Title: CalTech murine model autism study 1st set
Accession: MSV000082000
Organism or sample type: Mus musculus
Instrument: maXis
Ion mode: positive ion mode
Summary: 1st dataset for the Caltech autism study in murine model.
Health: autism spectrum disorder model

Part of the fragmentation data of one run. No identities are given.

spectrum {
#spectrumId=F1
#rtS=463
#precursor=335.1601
#	m/z (Th)	abundance
1	158.985	0.12
2	188.022	0.16
3	226.028	0.12
4	227.200	0.12
5	239.003	0.12
6	253.021	0.12
7	273.113	0.11
8	290.997	0.11
9	308.893	0.14
10	335.162	1.00
}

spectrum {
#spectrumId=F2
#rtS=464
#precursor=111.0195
#	m/z (Th)	abundance
1	77.999	0.21
2	78.998	0.51
3	87.003	1.00
4	88.004	0.81
5	89.000	0.18
6	92.003	0.18
7	97.009	0.36
8	99.015	0.59
9	106.014	0.37
10	109.018	0.37
}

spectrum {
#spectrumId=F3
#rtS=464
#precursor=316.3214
#	m/z (Th)	abundance
1	102.058	0.08
2	106.083	0.16
3	175.994	0.08
4	198.902	0.07
5	211.063	0.07
6	225.007	0.09
7	239.924	0.06
8	245.079	0.08
9	288.079	0.08
10	316.323	1.00
}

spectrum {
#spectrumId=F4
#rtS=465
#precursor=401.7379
#	m/z (Th)	abundance
1	105.074	0.16
2	136.926	0.19
3	137.029	0.14
4	192.963	0.15
5	343.133	0.13
6	367.196	1.00
7	368.189	0.26
8	369.408	0.13
9	399.300	0.13
10	401.740	0.36
}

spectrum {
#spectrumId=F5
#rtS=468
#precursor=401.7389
#	m/z (Th)	abundance
1	118.918	0.10
2	151.039	0.08
3	197.976	0.09
4	289.147	0.08
5	320.028	0.09
6	326.845	0.12
7	356.879	0.08
8	367.193	1.00
9	380.715	0.08
10	401.740	0.42
}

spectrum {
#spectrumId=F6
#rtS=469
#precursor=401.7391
#	m/z (Th)	abundance
1	140.921	0.07
2	207.127	0.07
3	289.107	0.09
4	295.198	0.08
5	299.965	0.11
6	311.904	0.09
7	367.195	1.00
8	368.202	0.19
9	379.738	0.07
10	401.739	0.16
}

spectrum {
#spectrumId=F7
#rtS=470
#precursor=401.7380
#	m/z (Th)	abundance
1	136.931	0.14
2	192.953	0.11
3	253.186	0.07
4	323.977	0.07
5	330.050	0.08
6	367.197	1.00
7	368.197	0.24
8	371.266	0.14
9	380.234	0.09
10	401.737	0.79
}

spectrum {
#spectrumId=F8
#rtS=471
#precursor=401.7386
#	m/z (Th)	abundance
1	172.947	0.09
2	184.041	0.07
3	192.967	0.08
4	251.173	0.07
5	260.039	0.08
6	367.194	1.00
7	368.200	0.32
8	372.274	0.07
9	379.254	0.07
10	401.737	0.58
}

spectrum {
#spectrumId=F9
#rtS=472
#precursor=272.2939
#	m/z (Th)	abundance
1	83.018	0.04
2	118.921	0.07
3	137.003	0.04
4	148.041	0.07
5	166.105	0.06
6	207.179	0.04
7	215.030	0.05
8	215.131	0.06
9	230.071	0.05
10	272.295	1.00
}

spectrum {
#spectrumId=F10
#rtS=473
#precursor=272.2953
#	m/z (Th)	abundance
1	117.071	0.05
2	162.066	0.04
3	172.094	0.06
4	177.168	0.05
5	204.032	0.04
6	213.862	0.06
7	218.943	0.05
8	230.949	0.05
9	269.184	0.04
10	272.295	1.00
}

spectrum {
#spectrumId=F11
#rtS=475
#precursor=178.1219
#	m/z (Th)	abundance
1	84.959	0.08
2	91.055	0.05
3	98.974	0.06
4	119.050	0.11
5	120.047	0.09
6	141.003	0.12
7	153.932	0.07
8	175.018	0.11
9	178.124	1.00
}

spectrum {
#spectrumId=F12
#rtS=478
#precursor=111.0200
#	m/z (Th)	abundance
1	77.997	0.58
2	79.000	0.29
3	83.996	0.27
4	87.005	0.59
5	88.004	0.49
6	96.008	0.37
7	99.012	0.41
8	100.012	1.00
9	106.015	0.28
10	111.020	0.27
}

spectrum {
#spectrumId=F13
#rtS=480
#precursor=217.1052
#	m/z (Th)	abundance
1	83.022	0.08
2	108.967	0.12
3	133.928	0.17
4	135.930	0.18
5	154.962	0.13
6	174.979	0.10
7	175.008	0.08
8	192.912	0.09
9	212.004	0.09
10	217.104	1.00
}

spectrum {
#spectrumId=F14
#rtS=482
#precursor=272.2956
#	m/z (Th)	abundance
1	117.954	0.05
2	129.994	0.06
3	135.077	0.06
4	152.807	0.06
5	205.042	0.06
6	213.052	0.07
7	249.000	0.08
8	251.968	0.05
9	254.283	0.09
10	272.295	1.00
}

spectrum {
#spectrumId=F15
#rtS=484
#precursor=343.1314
#	m/z (Th)	abundance
1	97.101	0.13
2	161.064	0.13
3	163.076	0.22
4	187.071	0.13
5	266.101	0.13
6	289.696	0.12
7	310.079	0.17
8	320.977	0.18
9	341.247	0.17
10	343.128	1.00
}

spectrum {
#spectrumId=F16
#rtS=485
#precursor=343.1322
#	m/z (Th)	abundance
1	88.077	0.16
2	214.057	0.17
3	230.000	0.12
4	233.035	0.16
5	257.943	0.17
6	276.953	0.22
7	299.114	0.14
8	301.061	0.13
9	327.202	0.17
10	343.132	1.00
}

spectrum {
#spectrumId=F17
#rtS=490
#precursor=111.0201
#	m/z (Th)	abundance
1	77.998	0.37
2	78.998	0.59
3	87.002	1.00
4	88.004	0.52
5	96.007	0.24
6	97.010	0.63
7	99.012	0.49
8	100.012	0.37
9	106.015	0.43
10	109.018	0.36
}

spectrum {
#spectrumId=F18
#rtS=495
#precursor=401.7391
#	m/z (Th)	abundance
1	136.933	0.04
2	179.971	0.06
3	184.073	0.05
4	359.156	0.05
5	367.193	1.00
6	368.196	0.20
7	371.186	0.05
8	371.240	0.06
9	388.047	0.04
10	401.741	0.46
}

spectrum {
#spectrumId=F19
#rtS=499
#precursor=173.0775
#	m/z (Th)	abundance
1	126.973	0.12
2	130.064	0.17
3	130.933	0.18
4	131.932	0.11
5	132.001	0.15
6	132.984	0.15
7	138.964	0.09
8	155.981	0.11
9	162.040	0.10
10	173.078	1.00
}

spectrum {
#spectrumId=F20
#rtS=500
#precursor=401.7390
#	m/z (Th)	abundance
1	136.930	0.10
2	154.945	0.10
3	210.968	0.10
4	296.294	1.00
5	297.298	0.22
6	367.194	0.87
7	368.196	0.18
8	385.204	0.10
9	399.357	0.21
10	401.737	0.30
}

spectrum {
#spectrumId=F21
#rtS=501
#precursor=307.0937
#	m/z (Th)	abundance
1	107.964	0.05
2	135.003	0.07
3	163.075	0.32
4	209.057	0.07
5	222.004	0.05
6	244.905	0.05
7	253.995	0.07
8	267.054	0.09
9	305.255	0.07
10	307.092	1.00
}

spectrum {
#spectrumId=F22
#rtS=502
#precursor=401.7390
#	m/z (Th)	abundance
1	136.930	0.08
2	161.065	0.04
3	179.970	0.04
4	210.966	0.05
5	296.293	0.23
6	358.150	0.05
7	367.192	1.00
8	368.197	0.10
9	369.200	0.04
10	401.738	0.30
}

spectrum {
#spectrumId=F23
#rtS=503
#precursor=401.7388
#	m/z (Th)	abundance
1	136.930	0.12
2	184.071	0.08
3	296.293	0.11
4	367.194	1.00
5	368.145	0.05
6	368.195	0.31
7	372.252	0.06
8	379.251	0.06
9	379.762	0.07
10	401.739	0.34
}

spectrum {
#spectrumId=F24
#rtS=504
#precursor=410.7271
#	m/z (Th)	abundance
1	161.059	0.17
2	210.051	0.28
3	228.052	0.23
4	232.957	0.23
5	239.245	0.21
6	340.216	0.40
7	341.178	0.70
8	371.257	0.32
9	373.174	0.22
10	383.165	1.00
}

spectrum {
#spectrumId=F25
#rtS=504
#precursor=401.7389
#	m/z (Th)	abundance
1	136.932	0.09
2	184.072	0.05
3	191.037	0.07
4	192.965	0.06
5	197.981	0.04
6	296.294	0.11
7	367.192	1.00
8	368.194	0.25
9	391.266	0.05
10	401.741	0.21
}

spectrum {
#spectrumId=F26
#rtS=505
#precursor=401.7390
#	m/z (Th)	abundance
1	125.130	0.06
2	136.930	0.07
3	184.073	0.08
4	367.193	1.00
5	368.199	0.31
6	369.200	0.11
7	377.154	0.06
8	380.248	0.08
9	389.256	0.07
10	401.738	0.36
}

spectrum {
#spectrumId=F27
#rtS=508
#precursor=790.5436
#	m/z (Th)	abundance
1	184.074	0.32
2	605.549	0.65
3	645.498	0.19
4	646.495	0.26
5	649.525	1.00
6	650.521	0.39
7	786.509	0.43
8	787.513	0.83
9	788.518	0.22
10	790.547	0.74
}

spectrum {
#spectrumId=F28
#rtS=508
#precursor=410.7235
#	m/z (Th)	abundance
1	215.954	0.22
2	216.038	0.21
3	224.033	0.29
4	230.865	0.19
5	242.045	0.27
6	264.270	0.18
7	341.179	1.00
8	342.180	0.19
9	371.265	0.54
10	383.178	0.25
}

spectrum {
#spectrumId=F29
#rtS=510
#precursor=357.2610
#	m/z (Th)	abundance
1	105.031	0.04
2	115.998	0.02
3	163.075	0.23
4	164.091	0.02
5	309.171	0.03
6	319.999	0.02
7	323.919	0.02
8	336.037	0.02
9	337.270	0.02
10	357.261	1.00
}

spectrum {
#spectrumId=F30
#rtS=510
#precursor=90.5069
#	m/z (Th)	abundance
1	79.000	0.29
2	87.002	1.00
3	87.022	0.12
4	88.002	0.29
5	88.022	0.12
}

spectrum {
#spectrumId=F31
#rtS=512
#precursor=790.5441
#	m/z (Th)	abundance
1	164.005	0.14
2	184.073	0.23
3	605.551	0.52
4	606.557	0.14
5	645.488	0.15
6	649.519	1.00
7	650.524	0.46
8	786.506	0.21
9	787.512	0.43
10	790.539	0.90
}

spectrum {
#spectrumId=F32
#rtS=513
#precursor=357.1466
#	m/z (Th)	abundance
1	211.019	0.06
2	218.012	0.06
3	245.172	0.08
4	285.787	0.06
5	306.916	0.10
6	337.374	0.10
7	348.655	0.06
8	355.159	0.06
9	355.243	0.06
10	357.146	1.00
}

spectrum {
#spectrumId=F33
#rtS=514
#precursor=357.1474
#	m/z (Th)	abundance
1	90.054	0.05
2	192.985	0.08
3	235.878	0.05
4	253.014	0.05
5	262.987	0.06
6	312.008	0.06
7	315.068	0.06
8	331.823	0.05
9	351.976	0.06
10	357.147	1.00
}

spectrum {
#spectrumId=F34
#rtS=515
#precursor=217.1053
#	m/z (Th)	abundance
1	131.006	0.07
2	133.932	0.10
3	135.053	0.07
4	156.885	0.04
5	186.111	0.06
6	212.994	0.08
7	217.105	1.00
}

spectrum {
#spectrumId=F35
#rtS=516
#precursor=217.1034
#	m/z (Th)	abundance
1	92.906	0.16
2	111.152	0.14
3	127.931	0.12
4	147.066	0.09
5	159.008	0.10
6	174.980	0.16
7	176.970	0.09
8	194.977	0.15
9	195.049	0.09
10	217.105	1.00
}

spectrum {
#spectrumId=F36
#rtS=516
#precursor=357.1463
#	m/z (Th)	abundance
1	118.086	0.12
2	151.938	0.09
3	200.933	0.14
4	207.062	0.08
5	272.830	0.09
6	295.168	0.10
7	298.967	0.09
8	355.240	0.20
9	355.345	0.09
10	357.143	1.00
}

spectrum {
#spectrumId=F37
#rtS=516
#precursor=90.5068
#	m/z (Th)	abundance
1	77.998	0.14
2	78.999	0.30
3	82.997	0.20
4	83.998	0.15
5	86.912	0.12
6	87.003	1.00
7	88.003	0.20
8	88.023	0.25
9	88.039	0.11
10	89.004	0.11
}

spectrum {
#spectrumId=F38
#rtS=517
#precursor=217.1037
#	m/z (Th)	abundance
1	80.940	0.09
2	92.900	0.09
3	133.926	0.08
4	133.973	0.08
5	135.924	0.21
6	141.053	0.08
7	157.972	0.10
8	157.997	0.18
9	210.989	0.08
10	217.103	1.00
}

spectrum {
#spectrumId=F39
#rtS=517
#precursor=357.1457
#	m/z (Th)	abundance
1	80.945	0.14
2	91.052	0.11
3	195.141	0.16
4	206.968	0.13
5	211.118	0.13
6	331.184	0.12
7	334.912	0.15
8	344.865	0.13
9	344.931	0.14
10	357.148	1.00
}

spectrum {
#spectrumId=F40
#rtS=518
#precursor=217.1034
#	m/z (Th)	abundance
1	98.974	0.07
2	133.929	0.10
3	133.967	0.09
4	158.151	0.08
5	173.962	0.09
6	174.956	0.11
7	183.023	0.07
8	193.075	0.09
9	194.948	0.08
10	217.105	1.00
}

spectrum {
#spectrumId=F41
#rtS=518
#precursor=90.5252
#	m/z (Th)	abundance
1	77.886	0.09
2	77.999	0.24
3	78.999	0.07
4	82.994	0.09
5	87.004	1.00
6	87.059	0.05
7	88.003	0.15
}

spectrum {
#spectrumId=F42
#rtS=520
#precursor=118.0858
#	m/z (Th)	abundance
1	116.006	0.09
2	118.086	1.00
}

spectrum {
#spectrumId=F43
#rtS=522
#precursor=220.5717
#	m/z (Th)	abundance
1	100.939	0.07
2	105.033	1.00
3	151.986	0.08
4	160.991	0.12
5	161.093	0.22
6	179.001	0.17
7	209.022	0.06
8	209.064	0.20
9	209.255	0.11
10	215.023	0.08
}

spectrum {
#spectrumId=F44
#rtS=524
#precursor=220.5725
#	m/z (Th)	abundance
1	77.037	0.11
2	105.032	1.00
3	106.035	0.11
4	132.978	0.18
5	153.992	0.18
6	160.990	0.29
7	179.002	0.19
8	197.018	0.36
9	209.064	0.53
10	218.072	0.17
}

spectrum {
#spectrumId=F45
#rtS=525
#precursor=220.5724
#	m/z (Th)	abundance
1	105.032	1.00
2	117.004	0.12
3	137.921	0.15
4	160.987	0.21
5	163.068	0.17
6	179.001	0.41
7	197.043	0.14
8	200.258	0.12
9	204.971	0.12
10	209.064	0.79
}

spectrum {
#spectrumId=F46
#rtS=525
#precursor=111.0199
#	m/z (Th)	abundance
1	77.998	0.51
2	83.998	0.11
3	87.004	0.88
4	88.004	1.00
5	89.001	0.33
6	96.009	0.28
7	97.010	0.95
8	99.013	0.25
9	100.013	0.36
10	109.017	0.26
}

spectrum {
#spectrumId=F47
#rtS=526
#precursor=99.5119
#	m/z (Th)	abundance
1	78.998	0.21
2	87.004	1.00
3	88.003	0.14
4	96.009	0.16
5	97.009	0.44
6	97.876	0.14
7	98.005	0.21
}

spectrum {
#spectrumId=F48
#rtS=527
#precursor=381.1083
#	m/z (Th)	abundance
1	184.076	0.25
2	188.963	0.13
3	195.047	0.15
4	201.002	0.13
5	271.167	0.20
6	295.024	0.14
7	309.058	0.14
8	315.847	0.13
9	347.980	0.14
10	381.109	1.00
}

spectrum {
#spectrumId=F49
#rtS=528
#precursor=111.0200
#	m/z (Th)	abundance
1	77.998	0.41
2	78.998	0.29
3	79.996	0.36
4	87.005	0.60
5	88.004	1.00
6	97.011	0.82
7	99.010	0.44
8	100.011	0.17
9	106.017	0.19
10	108.015	0.16
}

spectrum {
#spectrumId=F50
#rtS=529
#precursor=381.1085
#	m/z (Th)	abundance
1	163.068	0.12
2	179.049	0.11
3	192.961	0.11
4	193.058	0.11
5	271.138	0.13
6	289.840	0.11
7	336.911	0.14
8	338.166	0.11
9	371.761	0.13
10	381.111	1.00
}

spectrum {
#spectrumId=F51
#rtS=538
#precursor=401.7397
#	m/z (Th)	abundance
1	136.933	0.08
2	184.072	0.10
3	367.194	1.00
4	368.194	0.26
5	370.833	0.06
6	371.238	0.11
7	371.768	0.06
8	389.264	0.09
9	390.260	0.08
10	401.740	0.34
}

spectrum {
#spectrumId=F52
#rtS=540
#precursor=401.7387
#	m/z (Th)	abundance
1	184.071	0.06
2	210.967	0.06
3	245.085	0.06
4	256.003	0.07
5	367.193	1.00
6	368.196	0.16
7	379.251	0.07
8	388.248	0.15
9	389.255	0.11
10	401.740	0.25
}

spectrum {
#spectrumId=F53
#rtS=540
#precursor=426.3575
#	m/z (Th)	abundance
1	83.080	0.04
2	85.026	0.12
3	181.969	0.05
4	186.941	0.05
5	240.980	0.04
6	275.072	0.05
7	296.180	0.05
8	367.292	0.12
9	381.267	0.05
10	426.361	1.00
}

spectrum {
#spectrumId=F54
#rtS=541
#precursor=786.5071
#	m/z (Th)	abundance
1	120.968	0.10
2	164.007	0.18
3	184.072	0.31
4	354.278	0.10
5	645.487	0.16
6	646.487	0.09
7	649.519	1.00
8	650.518	0.29
9	743.462	0.10
10	786.500	0.49
}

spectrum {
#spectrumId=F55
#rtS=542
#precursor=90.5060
#	m/z (Th)	abundance
1	75.011	0.10
2	77.998	0.55
3	78.998	0.25
4	79.994	0.12
5	82.994	0.10
6	85.990	0.11
7	87.004	1.00
8	88.003	0.51
9	88.022	0.24
10	88.999	0.18
}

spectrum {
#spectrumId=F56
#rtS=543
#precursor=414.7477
#	m/z (Th)	abundance
1	367.194	0.81
2	371.163	0.81
3	371.270	1.00
4	371.447	0.44
5	371.769	0.91
6	372.166	0.91
7	380.274	0.45
8	380.793	0.44
9	413.185	0.65
10	414.744	0.85
}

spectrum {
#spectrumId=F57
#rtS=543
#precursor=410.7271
#	m/z (Th)	abundance
1	95.084	0.35
2	162.944	0.24
3	213.957	0.24
4	239.232	0.22
5	341.178	0.52
6	362.255	0.23
7	362.764	0.32
8	371.164	1.00
9	371.258	0.45
10	383.168	0.65
}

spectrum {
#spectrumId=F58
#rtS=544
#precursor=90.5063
#	m/z (Th)	abundance
1	77.997	0.13
2	79.002	0.10
3	80.013	0.12
4	83.984	0.08
5	87.003	1.00
6	87.999	0.10
7	88.022	0.25
}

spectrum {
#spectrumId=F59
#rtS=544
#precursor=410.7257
#	m/z (Th)	abundance
1	341.175	1.00
2	342.180	0.19
3	362.259	0.24
4	367.200	0.28
5	371.161	0.72
6	371.268	0.75
7	371.764	0.44
8	372.169	0.19
9	383.161	0.37
10	384.170	0.28
}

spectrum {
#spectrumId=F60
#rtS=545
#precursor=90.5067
#	m/z (Th)	abundance
1	77.999	0.78
2	78.997	0.08
3	79.014	0.09
4	82.998	0.16
5	83.997	0.09
6	87.004	1.00
7	88.003	0.30
8	88.022	0.18
}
